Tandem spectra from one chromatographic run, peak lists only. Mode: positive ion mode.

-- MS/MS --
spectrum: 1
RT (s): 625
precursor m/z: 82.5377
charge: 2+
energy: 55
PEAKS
55.0551/0.185
56.0503/0.406
56.9657/1.000
58.5055/0.053
67.5107/0.140
71.0299/0.248
76.5159/0.095
80.0351/0.066
82.5378/0.094
88.0240/0.054
100.0249/0.060

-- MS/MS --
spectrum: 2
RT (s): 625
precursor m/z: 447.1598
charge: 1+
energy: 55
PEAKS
56.9657/0.193
65.9238/0.052
68.9165/0.042
81.0706/0.083
84.0818/0.050
96.8597/0.050
111.8508/0.046
141.8268/0.043
178.0779/0.677
179.0860/1.000
180.0893/0.151
185.0492/0.063
202.2000/0.128
202.2117/0.284
203.0595/0.201
221.0703/0.139
226.0744/0.045
241.0537/0.389
253.0539/0.115
254.1470/0.059
255.0335/0.121
259.0651/0.110
271.0653/0.108
273.0439/0.461
291.0547/0.130
296.0584/0.057
304.8706/0.292
329.8339/0.052
444.4268/0.056

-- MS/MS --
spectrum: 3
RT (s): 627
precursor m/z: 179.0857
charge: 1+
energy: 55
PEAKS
177.0701/0.030
179.0859/1.000

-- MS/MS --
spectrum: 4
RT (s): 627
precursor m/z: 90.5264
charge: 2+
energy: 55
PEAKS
56.9656/0.120
59.7312/0.060
61.0051/0.061
65.0394/0.080
65.6609/0.059
65.9329/0.075
68.5970/0.068
69.8185/0.059
71.4198/0.095
72.0452/0.214
72.9380/0.145
74.4269/0.078
76.1205/0.063
77.5100/0.067
77.5830/0.062
83.5652/0.067
87.0048/0.370
88.0050/0.130
98.5124/0.077
100.4936/0.069
113.9641/1.000
115.9643/0.403
116.9722/0.149
117.9598/0.097
119.1472/0.058
127.4974/0.066
131.3493/0.070
131.9746/0.306
154.9908/0.070

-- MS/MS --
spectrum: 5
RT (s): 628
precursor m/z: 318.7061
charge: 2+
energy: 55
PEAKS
56.9656/1.000
67.0551/0.063
69.0707/0.133
79.0550/0.058
81.0706/0.252
93.0706/0.206
95.0861/0.249
97.9919/0.259
105.0703/0.121
107.0861/0.210
109.1017/0.186
116.0023/0.122
119.0860/0.146
121.1014/0.122
123.1172/0.087
131.0859/0.056
133.1017/0.108
135.1170/0.129
145.1017/0.081
147.1171/0.107
156.0804/0.048
159.0332/0.047
159.1172/0.073
161.0488/0.086
161.1328/0.079
173.1327/0.093
175.1487/0.062
178.0778/0.133
179.0859/0.185
201.1642/0.049
203.0799/0.075
203.0914/0.059
230.1504/0.065
239.1554/0.101
273.0434/0.052
304.8764/0.095

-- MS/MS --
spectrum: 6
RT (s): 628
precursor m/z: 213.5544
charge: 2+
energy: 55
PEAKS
56.9656/0.273
69.0706/0.041
84.9603/0.216
88.0764/0.062
102.9707/0.041
165.0701/0.060
166.0779/0.043
178.0779/0.779
179.0861/1.000
180.0893/0.177
204.0334/0.170
208.0649/0.042
208.4982/0.042
222.0441/0.568
223.0474/0.043
240.0542/0.045
245.0598/0.070

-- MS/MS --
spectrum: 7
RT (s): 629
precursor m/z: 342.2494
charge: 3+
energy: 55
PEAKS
79.0549/0.070
80.0268/0.068
81.0705/0.433
84.0814/0.244
88.0221/0.108
93.0372/0.065
95.0861/0.146
99.0445/0.056
101.0240/0.047
102.0919/0.268
104.9084/0.044
107.0859/0.052
120.0578/1.000
122.0549/0.139
123.1171/0.453
135.9886/0.046
139.0028/0.055
140.1435/0.059
145.0497/0.381
178.0778/0.071
179.0858/0.135
191.1432/0.082
193.0887/0.141
202.1076/0.461
204.0814/0.052
205.0357/0.045
205.0466/0.045
283.2632/0.517
284.2671/0.073
304.8754/0.064
340.3211/0.093

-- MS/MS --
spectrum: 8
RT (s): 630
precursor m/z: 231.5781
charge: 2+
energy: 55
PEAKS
144.0808/0.043
178.0779/0.600
179.0858/1.000
180.0892/0.136
206.0489/0.074
215.0493/0.654
216.0529/0.065
217.0651/0.096
256.0757/0.041
261.0544/0.043

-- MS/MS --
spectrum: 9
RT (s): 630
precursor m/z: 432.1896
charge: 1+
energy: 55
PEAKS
57.0707/0.046
119.0859/0.052
165.0700/0.109
178.0778/0.819
179.0861/1.000
180.0892/0.211
181.0645/0.055
210.1214/0.184
228.1021/0.052
263.0470/0.074
304.8739/0.057

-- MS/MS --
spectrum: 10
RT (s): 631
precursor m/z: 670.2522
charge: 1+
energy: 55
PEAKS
68.0737/0.068
70.9730/0.079
74.0064/0.063
77.1007/0.058
87.9160/0.059
148.8385/0.059
178.0779/0.661
179.0861/1.000
180.0893/0.125
207.0576/0.107
207.0679/0.056
272.0912/0.083
304.8772/0.089
580.7582/0.071
593.3614/0.065

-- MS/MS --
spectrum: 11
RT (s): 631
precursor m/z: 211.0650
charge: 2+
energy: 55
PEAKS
56.9657/0.053
70.0659/0.112
86.0972/0.059
98.0607/0.068
120.0812/0.065
144.0812/0.058
165.0701/0.078
178.0780/0.927
179.0861/1.000
180.0890/0.150
182.0683/0.061
188.0387/0.053
202.0665/0.097
202.0786/0.057
206.0494/0.120
215.0493/0.752
216.0531/0.081
217.0651/0.055
233.0599/0.266
304.8744/0.109

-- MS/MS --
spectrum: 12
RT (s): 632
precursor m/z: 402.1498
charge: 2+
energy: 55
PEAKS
178.0779/0.571
179.0859/1.000
180.0891/0.101
206.0491/0.041
215.0493/0.253
217.0650/0.375
233.0598/0.098
235.0757/0.158
261.0547/0.064

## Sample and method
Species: Bacteroides thetaiotaomicron
Acquired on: Thermo Q-Exactive HF
Material: microbial cells
Strain: ATCC 29148
Treatment: 13C-labelled inulin tracer
Method: Fmoc-derivatization-LC-HRMS
Time: 24 h
Sample: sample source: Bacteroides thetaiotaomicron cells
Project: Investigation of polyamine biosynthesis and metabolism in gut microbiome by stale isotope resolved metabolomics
